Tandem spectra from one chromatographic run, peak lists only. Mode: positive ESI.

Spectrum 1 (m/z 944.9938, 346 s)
|| Mass || INTENSITY ||
|| 148.0324 || 70 ||
|| 162.0437 || 82 ||
|| 333.1671 || 60 ||
|| 411.9456 || 69 ||
|| 529.9338 || 67 ||
|| 605.4334 || 70 ||
|| 615.8821 || 48 ||
|| 697.7554 || 47 ||
|| 703.2167 || 60 ||
|| 711.8463 || 69 ||
|| 729.9130 || 53 ||
|| 734.6631 || 64 ||
|| 795.9417 || 67 ||
|| 802.6127 || 54 ||
|| 814.9769 || 69 ||
|| 832.2000 || 59 ||
|| 853.7106 || 51 ||
|| 858.7655 || 51 ||
|| 883.9921 || 48 ||
|| 886.9675 || 64 ||
|| 909.3080 || 84 ||
|| 944.9988 || 100 ||

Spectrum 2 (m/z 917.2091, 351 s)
|| Mass || INTENSITY ||
|| 119.0433 || 71 ||
|| 134.9998 || 81 ||
|| 148.9555 || 69 ||
|| 173.9772 || 71 ||
|| 267.0344 || 69 ||
|| 314.9928 || 89 ||
|| 427.0220 || 59 ||
|| 575.0148 || 77 ||
|| 615.9169 || 89 ||
|| 640.2178 || 83 ||
|| 655.9005 || 70 ||
|| 666.9230 || 73 ||
|| 673.6859 || 59 ||
|| 720.7103 || 69 ||
|| 724.8147 || 67 ||
|| 731.9234 || 64 ||
|| 767.3207 || 91 ||
|| 836.1678 || 60 ||
|| 843.7613 || 74 ||
|| 845.6737 || 69 ||
|| 875.0667 || 100 ||
|| 877.8268 || 66 ||

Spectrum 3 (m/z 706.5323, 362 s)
|| Mass || INTENSITY ||
|| 82.0269 || 9 ||
|| 120.0779 || 8 ||
|| 135.0032 || 7 ||
|| 137.0039 || 9 ||
|| 149.1932 || 6 ||
|| 180.9575 || 7 ||
|| 184.0715 || 100 ||
|| 184.1084 || 9 ||
|| 185.0752 || 14 ||
|| 252.1298 || 8 ||
|| 276.0621 || 6 ||
|| 296.9955 || 10 ||
|| 310.0271 || 7 ||
|| 314.2169 || 8 ||
|| 314.8939 || 9 ||
|| 352.9557 || 8 ||
|| 379.4280 || 6 ||
|| 408.9171 || 11 ||
|| 425.8190 || 6 ||
|| 620.8005 || 9 ||
|| 659.1881 || 8 ||
|| 706.5359 || 10 ||

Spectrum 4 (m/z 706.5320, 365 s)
|| Mass || INTENSITY ||
|| 105.1402 || 10 ||
|| 166.1741 || 9 ||
|| 183.9137 || 9 ||
|| 184.0722 || 100 ||
|| 194.0210 || 12 ||
|| 205.0387 || 10 ||
|| 304.9724 || 9 ||
|| 332.8984 || 11 ||
|| 343.1317 || 15 ||
|| 346.8461 || 10 ||
|| 415.0253 || 10 ||
|| 428.2549 || 9 ||
|| 442.7326 || 9 ||
|| 490.7050 || 11 ||
|| 492.8784 || 9 ||
|| 516.9398 || 11 ||
|| 544.8875 || 12 ||
|| 546.0017 || 11 ||
|| 558.9492 || 9 ||
|| 584.1263 || 10 ||
|| 658.9786 || 10 ||
|| 688.9037 || 9 ||

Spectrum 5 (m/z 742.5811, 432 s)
|| Mass || INTENSITY ||
|| 86.0947 || 11 ||
|| 124.9938 || 13 ||
|| 135.0010 || 12 ||
|| 140.0668 || 12 ||
|| 168.9793 || 10 ||
|| 177.1115 || 12 ||
|| 184.0721 || 100 ||
|| 185.0745 || 13 ||
|| 229.1531 || 11 ||
|| 260.9526 || 10 ||
|| 270.9796 || 12 ||
|| 282.2901 || 10 ||
|| 301.0383 || 10 ||
|| 304.1822 || 9 ||
|| 321.8747 || 11 ||
|| 394.8858 || 10 ||
|| 441.1827 || 11 ||
|| 610.2123 || 10 ||
|| 634.6019 || 11 ||
|| 661.4567 || 13 ||
|| 694.9756 || 10 ||
|| 742.5705 || 10 ||

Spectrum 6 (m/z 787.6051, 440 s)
|| Mass || INTENSITY ||
|| 74.9093 || 13 ||
|| 184.0744 || 100 ||
|| 185.0739 || 23 ||
|| 241.8767 || 16 ||
|| 242.0468 || 12 ||
|| 267.2728 || 13 ||
|| 275.0131 || 14 ||
|| 298.9587 || 12 ||
|| 339.2848 || 32 ||
|| 347.8395 || 12 ||
|| 352.2804 || 12 ||
|| 447.1823 || 12 ||
|| 498.8551 || 12 ||
|| 560.1913 || 13 ||
|| 569.9875 || 14 ||
|| 579.3994 || 13 ||
|| 603.5349 || 21 ||
|| 605.5435 || 30 ||
|| 606.5515 || 12 ||
|| 646.2278 || 11 ||
|| 649.5472 || 12 ||
|| 688.5238 || 12 ||

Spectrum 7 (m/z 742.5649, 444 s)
|| Mass || INTENSITY ||
|| 47.0288 || 12 ||
|| 126.0831 || 9 ||
|| 134.0213 || 9 ||
|| 183.8441 || 8 ||
|| 184.0738 || 100 ||
|| 221.0915 || 11 ||
|| 280.0439 || 10 ||
|| 284.9621 || 8 ||
|| 315.2827 || 9 ||
|| 317.2058 || 10 ||
|| 362.2756 || 8 ||
|| 395.1194 || 8 ||
|| 434.9091 || 8 ||
|| 435.9047 || 7 ||
|| 448.0451 || 11 ||
|| 476.9373 || 8 ||
|| 500.8513 || 11 ||
|| 507.8380 || 9 ||
|| 599.4965 || 7 ||
|| 605.5472 || 8 ||
|| 683.4836 || 8 ||
|| 738.2036 || 8 ||

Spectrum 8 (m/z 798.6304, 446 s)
|| Mass || INTENSITY ||
|| 125.0716 || 10 ||
|| 126.0584 || 10 ||
|| 134.0189 || 8 ||
|| 176.0654 || 9 ||
|| 184.0744 || 100 ||
|| 184.8073 || 8 ||
|| 185.0738 || 14 ||
|| 198.1242 || 9 ||
|| 215.1082 || 8 ||
|| 270.9960 || 9 ||
|| 318.9036 || 11 ||
|| 369.2821 || 11 ||
|| 429.8985 || 8 ||
|| 530.9644 || 8 ||
|| 576.6321 || 9 ||
|| 579.1123 || 9 ||
|| 658.6121 || 8 ||
|| 728.5099 || 8 ||
|| 754.5296 || 9 ||
|| 756.5550 || 10 ||
|| 794.5969 || 8 ||
|| 795.6082 || 11 ||

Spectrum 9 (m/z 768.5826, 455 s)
|| Mass || INTENSITY ||
|| 82.9569 || 12 ||
|| 129.0988 || 13 ||
|| 135.8295 || 12 ||
|| 146.9754 || 14 ||
|| 175.0306 || 12 ||
|| 184.0728 || 100 ||
|| 185.0780 || 12 ||
|| 186.0719 || 14 ||
|| 187.1065 || 12 ||
|| 204.0897 || 11 ||
|| 250.2496 || 14 ||
|| 270.9704 || 12 ||
|| 314.0135 || 13 ||
|| 368.8398 || 12 ||
|| 385.9507 || 11 ||
|| 395.3291 || 12 ||
|| 431.2152 || 13 ||
|| 454.2989 || 14 ||
|| 560.8419 || 12 ||
|| 577.5052 || 18 ||
|| 709.5139 || 11 ||
|| 727.4841 || 12 ||

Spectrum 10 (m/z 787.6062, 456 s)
|| Mass || INTENSITY ||
|| 64.0128 || 7 ||
|| 102.0530 || 7 ||
|| 111.1139 || 7 ||
|| 184.0735 || 100 ||
|| 185.0824 || 7 ||
|| 203.0289 || 8 ||
|| 223.0676 || 9 ||
|| 247.2325 || 10 ||
|| 283.8393 || 7 ||
|| 336.8319 || 9 ||
|| 341.3111 || 9 ||
|| 362.0451 || 8 ||
|| 427.3148 || 9 ||
|| 464.1179 || 8 ||
|| 470.7237 || 8 ||
|| 481.1973 || 8 ||
|| 505.3640 || 7 ||
|| 603.5359 || 9 ||
|| 604.5186 || 8 ||
|| 605.5524 || 27 ||
|| 605.6650 || 7 ||
|| 606.5554 || 10 ||

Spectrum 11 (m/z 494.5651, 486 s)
|| Mass || INTENSITY ||
|| 80.9467 || 9 ||
|| 82.9460 || 11 ||
|| 87.9771 || 10 ||
|| 89.0563 || 10 ||
|| 140.1398 || 12 ||
|| 177.0482 || 9 ||
|| 184.0724 || 10 ||
|| 221.9228 || 6 ||
|| 232.0998 || 7 ||
|| 250.2524 || 9 ||
|| 255.1410 || 12 ||
|| 278.0911 || 9 ||
|| 303.6934 || 11 ||
|| 313.0100 || 7 ||
|| 336.8790 || 6 ||
|| 363.1652 || 9 ||
|| 364.1736 || 14 ||
|| 469.3613 || 6 ||
|| 475.2021 || 7 ||
|| 494.5638 || 100 ||

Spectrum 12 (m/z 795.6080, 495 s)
|| Mass || INTENSITY ||
|| 45.9768 || 8 ||
|| 50.0096 || 8 ||
|| 97.1038 || 8 ||
|| 107.0919 || 9 ||
|| 137.1344 || 9 ||
|| 146.9800 || 13 ||
|| 151.1496 || 8 ||
|| 174.0560 || 9 ||
|| 184.0732 || 100 ||
|| 185.0741 || 12 ||
|| 266.2750 || 8 ||
|| 341.2988 || 8 ||
|| 514.4489 || 8 ||
|| 520.4269 || 9 ||
|| 589.5626 || 12 ||
|| 605.3217 || 8 ||
|| 606.5443 || 19 ||
|| 607.5574 || 11 ||
|| 701.9425 || 8 ||
|| 729.4952 || 8 ||
|| 735.5361 || 16 ||
|| 784.7209 || 8 ||

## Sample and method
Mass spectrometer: maXis
Method: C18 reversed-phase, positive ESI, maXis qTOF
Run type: blank
Data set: Cross Sectional CF Sputum Samples
Accession: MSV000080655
